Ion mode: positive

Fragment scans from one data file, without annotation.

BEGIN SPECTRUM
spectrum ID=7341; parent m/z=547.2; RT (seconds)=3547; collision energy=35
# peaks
472.9[255];475.0[229];475.8[164];481.7[160];482.4[176];483.3[154];485.3[204];486.8[196];488.1[169];502.7[413];
503.5[155];504.4[487];528.5[514];529.3[399];530.4[275];531.2[300];532.2[374];534.5[467];535.1[410];535.8[196];
536.8[999];538.1[789]
END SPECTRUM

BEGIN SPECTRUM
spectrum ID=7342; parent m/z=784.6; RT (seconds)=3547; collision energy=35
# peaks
475.5[119];654.7[159];672.4[118];694.0[103];697.5[117];699.1[148];702.4[192];703.3[170];710.8[289];711.6[202];
712.5[258];714.7[118];719.8[124];722.8[128];725.8[111];766.1[999];767.1[448];769.1[680];770.2[116];771.6[217];
775.0[580];775.6[185]
END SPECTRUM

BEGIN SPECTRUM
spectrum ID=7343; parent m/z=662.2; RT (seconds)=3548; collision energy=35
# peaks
402.2[240];533.3[358];573.5[242];575.0[245];576.1[250];588.1[254];594.2[262];597.4[273];598.6[320];602.0[354];
617.7[312];619.5[400];642.2[275];643.6[999];644.6[699];646.2[975];647.3[717];648.9[630];650.0[824];651.0[407];
652.4[359];653.2[581]
END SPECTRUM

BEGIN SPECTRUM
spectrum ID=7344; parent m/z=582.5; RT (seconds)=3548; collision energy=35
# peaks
508.1[135];511.5[201];517.2[127];518.5[185];521.8[157];522.9[220];537.6[123];538.8[246];539.9[148];540.9[206];
541.9[151];562.1[195];564.3[549];565.1[281];566.6[999];567.4[149];568.6[165];570.2[471];570.8[934];572.1[310];
572.8[831];573.8[374]
END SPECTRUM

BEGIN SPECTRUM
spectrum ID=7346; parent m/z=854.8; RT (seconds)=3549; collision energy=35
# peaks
409.3[112];496.4[118];541.4[117];553.4[232];558.3[449];559.5[131];610.5[410];627.5[148];645.5[175];697.6[999];
698.6[265];714.3[122];715.5[128];725.9[458];726.6[487];732.5[183];782.4[218];783.1[474];836.8[982];837.7[140];
844.5[188];845.7[270]
END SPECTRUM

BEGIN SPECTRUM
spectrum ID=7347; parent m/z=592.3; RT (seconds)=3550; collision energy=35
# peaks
296.9[99];321.2[144];373.1[123];408.4[261];428.2[152];464.4[85];500.9[96];512.6[113];517.0[141];520.5[168];
527.7[208];547.9[108];550.3[143];574.3[999];575.3[272];576.1[214];577.1[261];578.1[115];579.7[358];581.0[230];
582.1[146];583.2[653]
END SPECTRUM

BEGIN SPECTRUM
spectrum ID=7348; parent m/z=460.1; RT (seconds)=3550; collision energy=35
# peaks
237.1[467];265.0[217];345.3[141];383.7[59];395.6[67];401.2[58];403.6[100];408.6[62];416.3[83];417.0[63];
419.0[81];434.9[65];441.1[123];442.2[238];442.8[999];443.6[125];446.0[58];448.1[147];450.6[352];451.5[104];
452.5[59];460.2[146]
END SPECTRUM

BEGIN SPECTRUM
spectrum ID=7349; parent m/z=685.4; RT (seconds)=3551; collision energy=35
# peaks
466.6[175];508.0[260];553.5[286];577.1[216];597.8[199];609.2[161];611.4[267];612.5[272];613.5[219];623.5[277];
624.5[383];641.7[467];667.1[981];668.4[190];669.6[406];670.2[216];671.3[752];672.6[999];673.7[519];674.7[365];
675.8[942];676.7[456]
END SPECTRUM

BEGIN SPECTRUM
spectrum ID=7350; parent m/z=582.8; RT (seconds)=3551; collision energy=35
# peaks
508.7[172];512.5[109];514.1[132];518.2[141];521.7[116];523.1[158];538.0[86];539.5[217];542.8[93];543.6[90];
562.3[92];564.3[340];565.2[441];566.0[154];567.1[830];570.9[999];571.6[241];572.9[699];573.6[232];574.4[90];
575.1[128];576.6[146]
END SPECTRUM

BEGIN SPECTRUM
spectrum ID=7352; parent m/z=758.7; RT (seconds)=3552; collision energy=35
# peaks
315.2[97];353.2[217];354.2[171];422.4[161];440.4[124];450.3[100];467.3[248];468.3[259];475.5[322];485.4[371];
516.6[222];572.7[94];573.5[373];630.0[215];641.4[100];664.6[258];672.5[116];673.6[999];677.5[186];740.4[339];
741.2[386];749.5[959]
END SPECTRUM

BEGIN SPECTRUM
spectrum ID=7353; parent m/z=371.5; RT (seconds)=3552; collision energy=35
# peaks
243.8[56];244.9[96];261.9[46];298.9[50];314.1[45];327.1[131];328.1[77];342.9[67];343.6[65];344.8[98];
348.0[121];353.2[156];354.2[98];355.2[47];359.6[94];360.7[65];362.3[999];365.0[81];365.7[89];366.8[48];
368.3[68];371.7[63]
END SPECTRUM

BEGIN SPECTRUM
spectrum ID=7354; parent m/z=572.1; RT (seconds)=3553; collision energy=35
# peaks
333.9[92];482.1[107];497.8[108];501.4[104];502.6[103];504.4[103];510.2[214];511.7[115];512.4[87];526.8[95];
527.7[182];529.3[89];551.5[259];553.7[294];554.5[147];555.8[588];557.1[342];559.6[357];560.3[983];561.8[999];
562.8[426];564.0[107]
END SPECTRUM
